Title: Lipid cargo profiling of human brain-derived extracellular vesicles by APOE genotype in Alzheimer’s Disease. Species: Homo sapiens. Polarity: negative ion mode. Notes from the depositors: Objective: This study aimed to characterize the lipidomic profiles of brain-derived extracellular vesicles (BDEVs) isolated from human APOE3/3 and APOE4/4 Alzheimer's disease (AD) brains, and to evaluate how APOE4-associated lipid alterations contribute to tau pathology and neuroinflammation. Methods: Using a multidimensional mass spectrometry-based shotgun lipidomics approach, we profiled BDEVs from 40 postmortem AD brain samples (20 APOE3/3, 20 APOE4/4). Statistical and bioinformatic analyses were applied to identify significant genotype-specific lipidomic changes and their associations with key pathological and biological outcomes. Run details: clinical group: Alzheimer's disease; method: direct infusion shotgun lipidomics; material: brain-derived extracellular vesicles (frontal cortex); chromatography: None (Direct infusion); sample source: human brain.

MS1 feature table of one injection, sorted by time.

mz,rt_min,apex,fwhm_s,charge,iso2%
664.908,0.07,2.6e2,3,-,-
614.100,0.08,6.3e2,30,-,-
614.111,0.09,6.6e2,30,-,-
614.135,0.10,6.8e2,8,-,-
614.081,0.12,6.4e2,25,-,-
664.916,0.16,3.3e2,6,-,-
614.038,0.23,5.9e2,7,-,-
614.044,0.28,6.3e2,13,-,-
614.062,0.30,1.0e3,13,-,-
614.071,0.30,8.4e2,21,-,-
614.053,0.30,7.9e2,13,-,-
664.925,0.33,3.5e2,2,-,-
614.126,0.42,6.1e2,11,-,-
614.148,0.45,5.9e2,23,-,-
614.220,0.48,4.4e2,8,-,-
614.269,0.49,2.8e2,12,-,-
664.907,0.50,3.4e2,3,-,-
614.090,0.51,6.5e2,30,-,-
614.244,0.51,3.0e2,6,-,-
614.256,0.53,2.8e2,11,-,-
664.920,0.55,3.5e2,3,-,-
990.559,0.59,5.6e4,2,-,-
580.223,0.60,5.9e4,2,-,-
726.294,0.60,5.1e4,5,-,-
828.568,0.60,5.0e4,2,-,-
824.668,0.60,5.0e4,3,-,-
902.506,0.61,4.2e4,4,-,-
758.573,0.62,4.9e4,10,-,-
595.442,0.62,4.7e4,3,-,-
763.515,0.62,4.0e4,5,-,-
723.985,0.62,3.8e4,3,-,-
826.682,0.63,5.4e4,5,-,-
905.662,0.63,5.0e4,12,-,-
874.612,0.63,4.9e4,5,-,-
751.007,0.63,4.5e4,4,-,-
621.950,0.63,4.3e4,7,-,-
678.364,0.63,4.2e4,4,-,-
912.491,0.63,3.6e4,5,-,-
900.628,0.64,4.3e4,3,-,-
648.354,0.64,4.1e4,3,-,-
581.331,0.64,5.4e4,3,-,-
918.669,0.64,4.3e4,4,-,-
841.545,0.64,3.9e4,4,-,-
797.519,0.64,3.6e4,3,-,-
860.531,0.65,5.6e4,4,-,-
654.365,0.65,5.3e4,3,-,-
927.511,0.65,4.6e4,4,-,-
584.301,0.65,4.3e4,4,-,-
686.860,0.65,3.6e4,7,-,-
699.480,0.66,6.1e4,6,-,-
670.302,0.66,5.9e4,5,-,-
806.573,0.66,5.3e4,5,-,-
953.527,0.66,5.1e4,6,-,-
827.495,0.66,5.0e4,5,-,-
592.294,0.66,4.9e4,6,-,-
819.494,0.66,4.8e4,4,-,-
645.121,0.66,4.7e4,6,-,-
896.569,0.66,4.5e4,6,-,-
729.386,0.66,4.4e4,6,-,-
752.852,0.66,4.2e4,5,-,-
571.499,0.66,4.1e4,5,-,-
808.059,0.67,6.0e4,6,-,-
844.610,0.67,5.9e4,22,-,-
781.540,0.67,5.6e4,4,-,-
742.500,0.67,5.3e4,8,-,-
865.658,0.67,4.6e4,11,-,-
728.516,0.67,4.2e4,5,-,-
818.551,0.68,5.6e4,5,-,-
619.919,0.68,5.1e4,3,-,-
644.504,0.68,5.1e4,16,-,-
773.556,0.68,4.5e4,12,-,-
692.416,0.68,4.3e4,4,-,-
711.982,0.68,3.5e4,7,-,-
896.495,0.69,6.2e4,17,-,-
657.581,0.69,5.6e4,10,-,-
899.533,0.69,5.2e4,7,-,-
723.499,0.69,5.2e4,19,-,-
930.502,0.69,4.2e4,11,-,-
750.504,0.69,4.1e4,4,-,-
694.477,0.70,5.8e4,12,-,-
975.501,0.70,5.2e4,6,-,-
573.333,0.70,5.1e4,14,-,-
871.520,0.70,5.0e4,13,-,-
670.594,0.70,4.8e4,7,-,-
960.939,0.70,4.6e4,6,-,-
838.597,0.70,4.6e4,9,-,-
575.446,0.70,4.3e4,6,-,-
868.953,0.70,3.9e4,6,-,-
677.493,0.71,6.1e4,38,-,-
845.539,0.71,5.2e4,13,-,-
564.538,0.71,5.0e4,10,-,-
844.501,0.71,4.5e4,16,-,-
664.385,0.71,4.3e4,6,-,-
872.678,0.71,4.3e4,7,-,-
674.487,0.71,5.9e4,44,-,-
809.519,0.71,5.3e4,9,-,-
584.519,0.71,5.3e4,20,-,-
614.530,0.71,5.0e4,10,-,-
875.660,0.71,4.9e4,4,-,-
666.401,0.71,4.5e4,5,-,-
565.440,0.71,4.4e4,5,-,-
890.538,0.71,4.2e4,8,-,-
876.939,0.71,3.9e4,6,-,-
810.496,0.72,6.2e4,27,-,-
682.396,0.72,5.9e4,9,-,-
580.274,0.72,5.9e4,9,-,-
867.524,0.72,5.6e4,15,-,-
643.557,0.72,5.5e4,10,-,-
852.541,0.72,5.4e4,12,-,-
975.786,0.72,5.3e4,10,-,-
935.552,0.72,5.2e4,8,-,-
614.493,0.72,5.0e4,12,-,-
659.540,0.72,5.0e4,11,-,-
836.399,0.72,4.9e4,6,-,-
794.952,0.72,4.7e4,4,-,-
892.647,0.72,3.8e4,5,-,-
914.643,0.73,5.4e4,13,-,-
883.519,0.73,5.3e4,3,-,-
853.510,0.73,5.2e4,7,-,-
634.374,0.74,5.2e4,11,-,-
918.666,0.74,4.1e4,4,-,-
736.991,0.75,5.4e4,13,-,-
770.955,0.76,4.2e4,6,-,-
769.504,0.78,5.7e4,6,-,-
599.322,0.78,5.4e4,4,-,-
955.543,0.78,5.2e4,5,-,-
729.385,0.78,5.2e4,3,-,-
709.443,0.78,5.2e4,3,-,-
752.852,0.78,5.0e4,14,-,-
736.507,0.78,4.7e4,4,-,-
824.664,0.78,3.5e4,4,-,-
652.385,0.78,5.9e4,43,-,-
723.983,0.79,5.7e4,7,-,-
676.385,0.80,5.8e4,29,-,-
571.499,0.80,4.9e4,6,-,-
881.503,0.81,5.9e4,25,-,-
927.511,0.81,5.3e4,9,-,-
608.358,0.82,4.6e4,9,-,-
749.998,0.83,5.9e4,5,-,-
874.611,0.83,5.9e4,8,-,-
769.520,0.83,5.8e4,39,-,-
877.676,0.83,5.7e4,10,-,-
763.513,0.83,5.4e4,14,-,-
805.505,0.83,5.4e4,6,-,-
722.515,0.83,5.3e4,12,-,-
859.527,0.83,5.2e4,14,-,-
821.633,0.83,5.1e4,6,-,-
920.928,0.83,5.1e4,5,-,-
686.859,0.83,5.0e4,4,-,-
812.583,0.83,4.8e4,11,-,-
726.949,0.84,5.4e4,4,-,-
624.354,0.84,5.2e4,24,-,-
948.473,0.84,4.8e4,6,-,-
597.362,0.84,4.2e4,5,-,-
727.476,0.84,3.9e4,8,-,-
584.301,0.85,4.3e4,7,-,-
988.848,0.85,4.6e4,7,-,-
609.952,0.86,4.3e4,4,-,-
911.567,0.88,5.1e4,20,-,-
918.664,0.88,4.2e4,5,-,-
843.559,0.88,3.7e4,4,-,-
826.562,0.89,6.2e4,4,-,-
859.665,0.89,5.3e4,19,-,-
678.364,0.89,5.0e4,18,-,-
780.571,0.89,5.0e4,6,-,-
935.550,0.89,4.3e4,5,-,-
599.322,0.90,5.1e4,6,-,-
799.535,0.90,4.8e4,14,-,-
610.959,0.91,6.0e4,41,-,-
842.520,0.91,4.7e4,8,-,-
685.612,0.92,6.2e4,15,-,-
818.551,0.92,6.1e4,9,-,-
659.521,0.92,6.0e4,11,-,-
709.443,0.92,5.9e4,9,-,-
872.677,0.92,5.9e4,15,-,-
654.950,0.92,5.9e4,10,-,-
678.400,0.92,5.7e4,10,-,-
699.481,0.92,5.5e4,9,-,-
769.505,0.92,5.3e4,5,-,-
711.983,0.92,5.2e4,8,-,-
835.629,0.92,5.1e4,5,-,-
779.546,0.92,4.7e4,13,-,-
655.565,0.92,4.5e4,5,-,-
726.292,0.92,4.5e4,6,-,-
659.540,0.92,4.5e4,7,-,-
621.446,0.92,6.2e4,5,-,-
806.550,0.92,5.8e4,17,-,-
810.948,0.92,5.4e4,17,-,-
746.515,0.92,4.8e4,19,-,-
642.948,0.92,4.4e4,4,-,-
692.416,0.93,5.2e4,6,-,-
682.510,0.93,4.9e4,5,-,-
868.953,0.94,5.1e4,3,-,-
776.438,0.95,5.9e4,10,-,-
787.571,0.95,5.9e4,27,-,-
592.951,0.95,5.9e4,4,-,-
626.954,0.95,5.7e4,4,-,-
827.307,0.95,5.5e4,6,-,-
750.504,0.95,5.5e4,5,-,-
686.859,0.95,5.3e4,6,-,-
